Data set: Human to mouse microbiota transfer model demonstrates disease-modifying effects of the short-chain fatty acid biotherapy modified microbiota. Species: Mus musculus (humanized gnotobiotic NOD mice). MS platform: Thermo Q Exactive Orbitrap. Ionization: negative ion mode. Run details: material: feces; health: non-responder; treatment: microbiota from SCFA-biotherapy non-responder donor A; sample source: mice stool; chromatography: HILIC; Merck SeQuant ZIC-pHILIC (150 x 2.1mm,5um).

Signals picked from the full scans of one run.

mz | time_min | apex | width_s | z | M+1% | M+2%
405.192 | 4.67 | 2.0e6 | 11 | - | - | -
353.173 | 4.67 | 2.0e6 | 7 | - | - | -
213.113 | 4.67 | 2.0e6 | 6 | - | - | -
422.265 | 4.67 | 1.9e6 | 23 | - | - | -
185.118 | 4.67 | 1.9e6 | 5 | - | - | -
218.112 | 4.67 | 1.8e6 | 9 | - | - | -
299.150 | 4.67 | 1.8e6 | 7 | - | - | -
203.100 | 4.67 | 1.8e6 | 6 | - | - | -
371.244 | 4.67 | 1.6e6 | 20 | - | - | -
222.593 | 4.67 | 1.6e6 | 6 | - | - | -
206.124 | 4.67 | 1.6e6 | 4 | - | - | -
355.212 | 4.67 | 1.5e6 | 16 | - | - | -
199.098 | 4.67 | 1.5e6 | 10 | - | - | -
177.103 | 4.67 | 1.5e6 | 5 | - | - | -
245.645 | 4.67 | 1.4e6 | 5 | - | - | -
237.124 | 4.67 | 1.4e6 | 13 | - | - | -
267.160 | 4.67 | 1.4e6 | 8 | - | - | -
222.607 | 4.67 | 1.3e6 | 5 | - | - | -
313.165 | 4.67 | 1.3e6 | 5 | - | - | -
191.100 | 4.67 | 1.3e6 | 6 | - | - | -
229.145 | 4.67 | 1.2e6 | 8 | - | - | -
340.212 | 4.67 | 1.2e6 | 7 | - | - | -
192.108 | 4.67 | 1.2e6 | 6 | - | - | -
224.645 | 4.67 | 1.2e6 | 7 | - | - | -
120.012 | 4.67 | 1.2e6 | 10 | - | - | -
461.196 | 4.67 | 1.1e6 | 10 | - | - | -
363.156 | 4.67 | 1.0e6 | 6 | - | - | -
387.239 | 4.69 | 2.7e6 | 15 | - | - | -
341.659 | 4.69 | 2.7e6 | 7 | 2 | 61 | -
271.155 | 4.69 | 2.7e6 | 7 | - | - | -
162.023 | 4.69 | 2.6e6 | 8 | - | - | -
233.604 | 4.69 | 2.5e6 | 5 | - | - | -
264.623 | 4.69 | 2.4e6 | 7 | - | - | -
301.202 | 4.69 | 2.3e6 | 8 | - | - | -
389.195 | 4.69 | 2.3e6 | 6 | - | - | -
539.250 | 4.69 | 2.2e6 | 9 | - | - | -
293.133 | 4.69 | 2.2e6 | 4 | - | - | -
207.086 | 4.69 | 2.2e6 | 4 | - | - | -
222.118 | 4.69 | 2.2e6 | 5 | - | - | -
483.233 | 4.69 | 2.1e6 | 5 | - | - | -
287.186 | 4.69 | 2.0e6 | 8 | - | - | -
275.132 | 4.69 | 2.0e6 | 7 | - | - | -
241.099 | 4.69 | 1.9e6 | 8 | - | - | -
332.119 | 4.69 | 1.9e6 | 11 | - | - | -
411.204 | 4.69 | 1.9e6 | 6 | - | - | -
247.615 | 4.69 | 1.9e6 | 4 | - | - | -
403.233 | 4.69 | 1.8e6 | 7 | - | - | -
223.616 | 4.69 | 1.8e6 | 6 | - | - | -
228.091 | 4.69 | 1.7e6 | 8 | - | - | -
400.180 | 4.69 | 1.7e6 | 7 | - | - | -
193.116 | 4.69 | 1.7e6 | 6 | - | - | -
197.091 | 4.69 | 1.7e6 | 7 | - | - | -
206.078 | 4.69 | 1.7e6 | 10 | - | - | -
315.144 | 4.69 | 1.6e6 | 8 | - | - | -
365.233 | 4.69 | 1.6e6 | 14 | - | - | -
413.254 | 4.69 | 1.6e6 | 9 | - | - | -
115.076 | 4.69 | 1.5e6 | 11 | - | - | -
336.157 | 4.69 | 1.5e6 | 5 | - | - | -
129.092 | 4.69 | 1.5e6 | 6 | - | - | -
157.087 | 4.69 | 1.5e6 | 10 | - | - | -
212.105 | 4.69 | 1.5e6 | 6 | - | - | -
185.073 | 4.69 | 1.4e6 | 4 | - | - | -
188.096 | 4.69 | 1.4e6 | 25 | - | - | -
292.123 | 4.69 | 1.4e6 | 6 | - | - | -
455.175 | 4.69 | 1.4e6 | 6 | - | - | -
229.126 | 4.69 | 1.3e6 | 10 | - | - | -
426.194 | 4.69 | 1.3e6 | 8 | - | - | -
269.139 | 4.69 | 1.3e6 | 6 | - | - | -
409.260 | 4.69 | 1.2e6 | 8 | - | - | -
197.118 | 4.69 | 1.2e6 | 22 | - | - | -
325.166 | 4.69 | 1.2e6 | 5 | - | - | -
375.157 | 4.69 | 1.2e6 | 14 | - | - | -
181.087 | 4.69 | 1.0e6 | 6 | - | - | -
260.615 | 4.70 | 2.4e6 | 7 | - | - | -
583.292 | 4.70 | 2.3e6 | 7 | - | - | -
554.283 | 4.70 | 2.3e6 | 7 | - | - | -
540.256 | 4.70 | 2.2e6 | 5 | - | - | -
471.241 | 4.70 | 2.1e6 | 6 | - | - | -
211.098 | 4.70 | 2.1e6 | 11 | - | - | -
309.146 | 4.70 | 2.1e6 | 14 | - | - | -
267.135 | 4.70 | 2.0e6 | 5 | - | - | -
233.102 | 4.70 | 1.9e6 | 5 | - | - | -
443.229 | 4.70 | 1.9e6 | 8 | - | - | -
232.642 | 4.70 | 1.7e6 | 5 | - | - | -
207.113 | 4.70 | 1.4e6 | 9 | - | - | -
481.247 | 4.70 | 1.2e6 | 7 | - | - | -
212.089 | 4.70 | 1.2e6 | 5 | - | - | -
236.089 | 4.72 | 2.0e6 | 7 | - | - | -
244.606 | 4.72 | 1.7e6 | 5 | - | - | -
243.150 | 4.72 | 1.5e6 | 5 | - | - | -
150.097 | 4.72 | 1.5e6 | 9 | - | - | -
199.116 | 4.72 | 1.4e6 | 5 | - | - | -
225.161 | 4.72 | 1.2e6 | 21 | - | - | -
235.654 | 4.72 | 1.1e6 | 5 | - | - | -
393.170 | 4.75 | 8.0e5 | 5 | - | - | -
313.109 | 4.76 | 1.1e6 | 9 | - | - | -
475.256 | 4.76 | 1.0e6 | 6 | - | - | -
324.635 | 4.76 | 6.3e5 | 5 | - | - | -
100.985 | 4.78 | 7.8e5 | 7 | - | - | -
392.289 | 4.79 | 1.3e6 | 7 | - | - | -
480.312 | 4.81 | 1.0e6 | 8 | - | - | -
453.282 | 4.82 | 1.9e6 | 11 | - | - | -
415.188 | 4.82 | 1.2e6 | 19 | - | - | -
464.305 | 4.82 | 9.4e5 | 5 | - | - | -
131.071 | 4.82 | 7.3e5 | 5 | - | - | -
367.103 | 4.82 | 6.7e5 | 5 | - | - | -
619.422 | 4.82 | 5.5e5 | 5 | - | - | -
226.110 | 4.82 | 4.7e5 | 5 | - | - | -
179.035 | 4.82 | 4.6e5 | 5 | - | - | -
347.077 | 4.84 | 1.4e6 | 14 | - | - | -
341.118 | 4.84 | 1.2e6 | 8 | - | - | -
311.162 | 4.84 | 1.0e6 | 10 | - | - | -
563.320 | 4.84 | 9.8e5 | 6 | - | - | -
331.121 | 4.84 | 8.9e5 | 6 | - | - | -
227.093 | 4.84 | 7.4e5 | 5 | - | - | -
449.327 | 4.84 | 5.2e5 | 5 | - | - | -
519.329 | 4.85 | 1.1e6 | 13 | - | - | -
425.189 | 4.85 | 1.0e6 | 10 | - | - | -
277.072 | 4.85 | 9.9e5 | 24 | - | - | -
272.093 | 4.87 | 2.7e6 | 10 | 1 | 31 | -
315.144 | 4.87 | 2.6e6 | 6 | - | - | -
314.209 | 4.87 | 2.1e6 | 7 | - | - | -
293.133 | 4.87 | 1.8e6 | 5 | - | - | -
410.194 | 4.87 | 1.6e6 | 6 | - | - | -
334.177 | 4.87 | 1.2e6 | 7 | - | - | -
279.087 | 4.87 | 1.2e6 | 31 | - | - | -
379.189 | 4.87 | 1.1e6 | 7 | - | - | -
349.093 | 4.87 | 1.1e6 | 15 | - | - | -
241.099 | 4.87 | 1.0e6 | 10 | - | - | -
327.157 | 4.87 | 1.0e6 | 6 | - | - | -
421.186 | 4.87 | 9.4e5 | 10 | - | - | -
347.207 | 4.87 | 8.9e5 | 6 | - | - | -
396.175 | 4.87 | 7.9e5 | 11 | - | - | -
360.109 | 4.87 | 7.6e5 | 24 | - | - | -
263.058 | 4.87 | 7.3e5 | 11 | - | - | -
363.109 | 4.87 | 7.1e5 | 9 | - | - | -
392.135 | 4.87 | 7.0e5 | 12 | - | - | -
154.062 | 4.87 | 6.9e5 | 10 | - | - | -
518.261 | 4.87 | 6.9e5 | 6 | - | - | -
425.249 | 4.87 | 6.4e5 | 10 | - | - | -
330.204 | 4.88 | 2.7e6 | 7 | - | - | -
539.250 | 4.88 | 2.6e6 | 5 | - | - | -
265.145 | 4.88 | 2.5e6 | 5 | - | - | -
211.134 | 4.88 | 2.5e6 | 7 | - | - | -
327.181 | 4.88 | 2.5e6 | 5 | - | - | -
317.197 | 4.88 | 2.5e6 | 7 | - | - | -
215.617 | 4.88 | 2.4e6 | 5 | - | - | -
486.224 | 4.88 | 2.4e6 | 5 | - | - | -
263.140 | 4.88 | 2.3e6 | 6 | - | - | -
237.113 | 4.88 | 2.3e6 | 7 | - | - | -
403.231 | 4.88 | 2.2e6 | 6 | - | - | -
264.623 | 4.88 | 2.2e6 | 6 | - | - | -
223.615 | 4.88 | 2.2e6 | 3 | - | - | -
393.264 | 4.88 | 2.1e6 | 6 | - | - | -
202.076 | 4.88 | 2.0e6 | 8 | - | - | -
206.078 | 4.88 | 2.0e6 | 5 | - | - | -
245.139 | 4.88 | 1.9e6 | 5 | - | - | -
271.130 | 4.88 | 1.9e6 | 4 | - | - | -
257.176 | 4.88 | 1.9e6 | 5 | - | - | -
211.098 | 4.88 | 1.9e6 | 6 | - | - | -
157.087 | 4.88 | 1.9e6 | 6 | - | - | -
241.115 | 4.88 | 1.8e6 | 4 | - | - | -
389.254 | 4.88 | 1.8e6 | 7 | - | - | -
193.070 | 4.88 | 1.7e6 | 5 | - | - | -
244.606 | 4.88 | 1.6e6 | 5 | - | - | -
448.238 | 4.88 | 1.6e6 | 5 | - | - | -
405.163 | 4.88 | 1.6e6 | 9 | - | - | -
211.081 | 4.88 | 1.6e6 | 11 | - | - | -
240.091 | 4.88 | 1.6e6 | 4 | - | - | -
429.248 | 4.88 | 1.5e6 | 7 | - | - | -
364.187 | 4.88 | 1.4e6 | 9 | - | - | -
228.091 | 4.88 | 1.4e6 | 6 | - | - | -
347.244 | 4.88 | 1.4e6 | 7 | - | - | -
313.166 | 4.88 | 1.4e6 | 7 | - | - | -
289.112 | 4.88 | 1.4e6 | 18 | - | - | -
351.217 | 4.88 | 1.4e6 | 10 | - | - | -
522.243 | 4.88 | 1.3e6 | 9 | - | - | -
232.642 | 4.88 | 1.2e6 | 5 | - | - | -
185.118 | 4.88 | 1.2e6 | 5 | - | - | -
262.113 | 4.88 | 1.1e6 | 5 | - | - | -
261.171 | 4.88 | 1.1e6 | 6 | - | - | -
269.139 | 4.88 | 1.1e6 | 13 | - | - | -
287.056 | 4.88 | 1.1e6 | 12 | - | - | -
212.105 | 4.88 | 1.0e6 | 9 | - | - | -
120.012 | 4.88 | 1.0e6 | 8 | - | - | -
473.186 | 4.88 | 1.0e6 | 8 | - | - | -
456.260 | 4.88 | 1.0e6 | 6 | - | - | -
299.187 | 4.88 | 1.0e6 | 7 | - | - | -
270.134 | 4.88 | 9.9e5 | 4 | - | - | -
306.098 | 4.88 | 9.5e5 | 62 | - | - | -
253.120 | 4.88 | 9.3e5 | 8 | - | - | -
227.103 | 4.88 | 9.2e5 | 18 | - | - | -
348.157 | 4.88 | 9.2e5 | 12 | - | - | -
197.118 | 4.88 | 9.1e5 | 8 | - | - | -
354.170 | 4.88 | 9.0e5 | 8 | - | - | -
341.174 | 4.88 | 8.9e5 | 12 | - | - | -
240.123 | 4.88 | 8.4e5 | 11 | - | - | -
304.083 | 4.88 | 8.1e5 | 10 | - | - | -
329.160 | 4.88 | 7.5e5 | 5 | - | - | -
449.109 | 4.88 | 7.5e5 | 30 | - | - | -
